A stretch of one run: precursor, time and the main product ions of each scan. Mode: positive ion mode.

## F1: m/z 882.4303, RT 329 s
mass/charge,I(rel)
155.069,73
157.122,48
217.107,100
261.134,49
345.145,47
821.383,47
837.823,48
865.395,91
866.402,47
882.439,91

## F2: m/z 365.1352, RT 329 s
mass/charge,I(rel)
91.054,40
176.895,28
179.062,30
270.064,32
314.883,35
320.008,29
326.973,37
329.263,29
348.250,28
365.134,100

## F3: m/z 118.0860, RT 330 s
mass/charge,I(rel)
101.022,8
118.086,100

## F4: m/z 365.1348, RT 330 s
mass/charge,I(rel)
101.064,70
152.036,75
171.181,85
177.056,84
199.186,85
302.018,67
307.191,86
347.318,100
357.068,86
363.312,79

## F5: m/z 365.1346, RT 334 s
mass/charge,I(rel)
125.097,32
143.100,30
145.083,41
151.096,31
173.116,41
306.888,34
329.198,32
331.228,36
348.317,42
365.133,100

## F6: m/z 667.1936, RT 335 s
mass/charge,I(rel)
163.111,16
173.140,22
323.070,15
337.109,36
350.163,16
351.176,17
353.082,100
354.081,37
377.157,17
530.348,22

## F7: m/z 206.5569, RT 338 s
mass/charge,I(rel)
105.035,74
148.084,100
160.991,70
166.865,9
191.862,9
197.012,67

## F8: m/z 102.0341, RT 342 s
mass/charge,I(rel)
83.013,31
88.024,100
90.526,19
97.031,59
99.533,60

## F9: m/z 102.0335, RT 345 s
mass/charge,I(rel)
79.022,91
88.025,100
97.028,62

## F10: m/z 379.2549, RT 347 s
mass/charge,I(rel)
123.115,19
151.045,16
154.043,20
211.254,19
295.128,21
298.876,16
332.224,18
359.242,20
365.286,19
379.251,100

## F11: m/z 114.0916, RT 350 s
mass/charge,I(rel)
113.537,15
114.090,100
114.114,19
114.163,5
114.520,5
114.539,9

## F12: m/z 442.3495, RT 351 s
mass/charge,I(rel)
95.089,34
107.084,39
121.061,28
145.047,33
347.253,33
363.247,29
389.279,36
401.243,29
433.238,31
442.352,100

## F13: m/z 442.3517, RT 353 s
mass/charge,I(rel)
113.057,27
122.030,31
231.141,27
306.137,24
357.169,31
358.911,28
383.169,26
402.199,26
408.269,32
442.351,100

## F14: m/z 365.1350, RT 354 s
mass/charge,I(rel)
182.948,81
241.074,82
305.025,70
311.260,75
313.266,100
329.216,64
329.278,69
349.201,72
363.160,88
363.240,63

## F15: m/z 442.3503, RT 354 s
mass/charge,I(rel)
85.034,27
111.119,25
127.115,31
256.954,24
319.752,38
330.216,32
343.261,26
374.041,27
409.150,24
442.352,100

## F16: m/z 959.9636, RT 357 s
mass/charge,I(rel)
140.074,55
247.940,65
289.141,42
337.254,37
375.238,32
471.230,38
608.859,49
734.254,33
867.467,32
959.963,100

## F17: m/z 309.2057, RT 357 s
mass/charge,I(rel)
115.091,23
171.053,31
184.878,29
193.123,100
193.145,27
194.124,33
263.205,22
267.109,26
291.198,26
297.064,25

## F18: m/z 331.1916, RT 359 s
mass/charge,I(rel)
106.038,44
142.895,40
147.113,33
149.061,76
178.174,56
189.050,43
245.246,43
253.213,53
270.022,55
331.190,100

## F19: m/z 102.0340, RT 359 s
mass/charge,I(rel)
79.018,64
88.020,100
97.028,77

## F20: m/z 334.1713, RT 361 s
mass/charge,I(rel)
124.036,43
127.036,32
167.140,31
201.161,49
247.080,39
253.217,100
273.098,40
279.236,39
286.141,34
332.210,36

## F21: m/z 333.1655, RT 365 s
mass/charge,I(rel)
77.008,52
97.100,44
149.061,98
199.041,46
253.213,100
258.876,62
297.232,43
304.948,45
311.183,55
314.189,65

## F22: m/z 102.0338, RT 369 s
mass/charge,I(rel)
79.016,100
88.026,47
97.030,41
98.043,62
100.031,55

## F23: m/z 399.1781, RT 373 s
mass/charge,I(rel)
85.030,30
126.942,26
194.936,27
204.186,28
294.885,39
319.219,36
335.245,27
391.656,26
396.209,22
399.179,100

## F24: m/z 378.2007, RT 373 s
mass/charge,I(rel)
119.090,31
168.998,23
191.073,36
213.041,31
232.076,20
297.240,100
298.247,29
301.128,23
349.193,30
361.265,20

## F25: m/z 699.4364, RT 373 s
mass/charge,I(rel)
209.118,53
215.126,53
294.230,61
407.237,55
474.381,48
485.258,56
535.382,41
633.126,51
637.275,41
699.437,100

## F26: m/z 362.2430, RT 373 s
mass/charge,I(rel)
90.977,37
105.033,41
123.044,38
151.138,42
163.074,100
164.080,34
309.268,32
325.182,31
342.704,36
360.234,32

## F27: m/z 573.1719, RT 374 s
mass/charge,I(rel)
147.087,50
158.964,48
233.152,44
251.080,56
273.265,45
485.258,48
518.304,63
526.952,47
537.334,44
573.173,100

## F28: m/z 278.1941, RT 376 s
mass/charge,I(rel)
93.073,43
133.101,66
149.027,38
191.087,50
243.208,47
278.197,100

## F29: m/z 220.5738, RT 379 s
mass/charge,I(rel)
82.026,21
97.102,34
105.033,100
173.014,26
209.067,31
218.995,27

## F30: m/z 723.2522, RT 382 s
mass/charge,I(rel)
146.093,39
178.116,36
277.193,29
365.140,100
381.109,58
382.118,34
383.212,35
399.290,30
459.310,29
584.730,34

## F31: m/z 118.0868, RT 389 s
mass/charge,I(rel)
97.528,16
118.086,100

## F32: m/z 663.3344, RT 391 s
mass/charge,I(rel)
90.984,17
245.140,33
246.153,27
347.146,18
412.312,21
439.162,17
483.394,21
543.387,23
655.891,17
663.339,100

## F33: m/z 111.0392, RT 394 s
mass/charge,I(rel)
79.016,100
81.923,23
87.970,70
88.024,73
91.026,70
96.012,60
97.028,86
99.016,70
102.033,62
109.018,60

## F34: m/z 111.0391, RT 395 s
mass/charge,I(rel)
87.005,94
88.022,100
97.032,73

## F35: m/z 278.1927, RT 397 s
mass/charge,I(rel)
80.949,55
81.070,49
109.101,44
115.114,51
149.024,100
163.116,43
205.088,45
231.119,43
234.051,52
259.244,46

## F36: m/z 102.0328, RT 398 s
mass/charge,I(rel)
84.955,60
88.024,81
91.030,56
97.030,100

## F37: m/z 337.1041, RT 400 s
mass/charge,I(rel)
153.166,36
199.186,29
212.015,35
241.123,30
267.977,28
279.156,28
319.237,32
319.289,29
320.282,30
337.109,100

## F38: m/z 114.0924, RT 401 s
mass/charge,I(rel)
114.091,100

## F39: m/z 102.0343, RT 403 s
mass/charge,I(rel)
79.517,11
80.278,12
81.520,50
88.024,54
88.527,72
90.528,100
90.764,11
99.531,91

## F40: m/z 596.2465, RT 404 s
mass/charge,I(rel)
105.034,61
149.058,100
163.078,73
183.082,45
194.094,63
262.219,45
289.199,51
309.988,53
341.102,53
359.248,49

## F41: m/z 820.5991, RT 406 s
mass/charge,I(rel)
133.083,49
177.113,74
200.947,40
242.134,43
281.886,44
319.113,51
337.141,37
663.704,37
818.482,40
820.596,100

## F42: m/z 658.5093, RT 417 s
mass/charge,I(rel)
125.030,30
133.084,25
134.093,27
177.109,25
183.211,42
269.150,25
325.200,28
359.322,28
641.485,42
658.516,100

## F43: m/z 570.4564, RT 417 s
mass/charge,I(rel)
113.135,36
133.087,31
177.109,27
221.146,32
263.131,32
297.170,27
371.230,28
386.785,29
553.433,73
570.462,100

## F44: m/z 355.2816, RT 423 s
mass/charge,I(rel)
90.981,45
111.916,46
131.092,48
149.136,56
158.957,47
293.730,46
297.277,62
301.114,58
331.207,49
355.279,100

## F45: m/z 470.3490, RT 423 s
mass/charge,I(rel)
127.079,51
133.087,74
208.903,45
218.119,47
276.148,51
370.727,42
415.268,48
453.813,48
461.845,46
462.348,100

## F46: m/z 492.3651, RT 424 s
mass/charge,I(rel)
89.062,100
175.107,46
177.112,52
183.123,45
210.198,41
221.139,46
393.247,44
455.301,45
474.364,40
483.849,43

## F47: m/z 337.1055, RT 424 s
mass/charge,I(rel)
77.939,51
103.054,41
135.002,56
158.083,61
203.029,59
222.231,50
300.262,38
335.136,33
335.202,33
337.105,100

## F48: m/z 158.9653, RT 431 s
mass/charge,I(rel)
88.970,23
90.978,100
158.964,25

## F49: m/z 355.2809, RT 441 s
mass/charge,I(rel)
220.935,54
229.153,42
287.895,37
309.006,37
310.307,34
321.311,37
338.341,100
339.337,35
353.267,52
355.278,73

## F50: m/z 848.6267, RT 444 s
mass/charge,I(rel)
89.062,19
140.070,17
177.116,27
219.128,19
441.210,17
518.932,17
577.187,21
584.272,16
807.996,19
848.629,100

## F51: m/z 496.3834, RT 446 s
mass/charge,I(rel)
219.171,61
221.133,68
226.121,57
249.156,66
273.104,68
278.893,65
345.296,58
371.247,59
479.402,62
496.390,100

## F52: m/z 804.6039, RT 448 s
mass/charge,I(rel)
89.061,46
117.089,36
133.086,40
140.079,46
195.103,34
215.097,34
327.041,36
385.121,37
454.339,40
804.602,100

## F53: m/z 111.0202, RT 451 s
mass/charge,I(rel)
79.018,89
88.022,82
97.014,100
100.013,72
109.020,78
111.018,78

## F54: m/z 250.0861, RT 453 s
mass/charge,I(rel)
125.046,66
136.073,42
147.043,37
150.060,33
179.086,41
192.050,52
204.081,36
205.088,58
232.078,78
250.089,100

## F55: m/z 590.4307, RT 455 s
mass/charge,I(rel)
98.102,23
177.125,24
227.957,21
250.177,32
325.215,28
326.272,19
368.285,21
503.686,20
527.308,27
590.432,100

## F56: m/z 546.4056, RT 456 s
mass/charge,I(rel)
101.070,32
140.066,45
154.974,32
263.131,29
387.297,30
416.768,31
433.851,35
486.849,29
503.245,35
546.402,100

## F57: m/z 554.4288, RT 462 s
mass/charge,I(rel)
131.065,26
133.087,26
161.016,27
239.933,27
261.181,26
299.258,25
360.148,28
537.446,43
538.819,38
554.421,100

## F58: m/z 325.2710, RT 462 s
mass/charge,I(rel)
85.100,38
97.063,33
184.889,54
188.002,35
189.007,28
237.994,36
266.246,29
267.093,24
323.179,39
325.269,100

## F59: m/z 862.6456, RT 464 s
mass/charge,I(rel)
97.099,24
127.115,27
133.086,24
177.115,31
188.147,26
244.845,29
326.226,25
454.331,24
457.148,24
862.635,100

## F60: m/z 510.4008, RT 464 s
mass/charge,I(rel)
102.067,28
133.087,40
141.161,26
188.095,31
227.238,23
283.175,39
382.323,24
395.739,29
465.383,37
510.403,100

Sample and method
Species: Homo sapiens
Acquired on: maXis
Treatment: personal products resumed
Time: week 9
Clinical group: healthy
Material: skin swab, Armpit
Method: C18 positive ESI, maXis Q-TOF
Dataset: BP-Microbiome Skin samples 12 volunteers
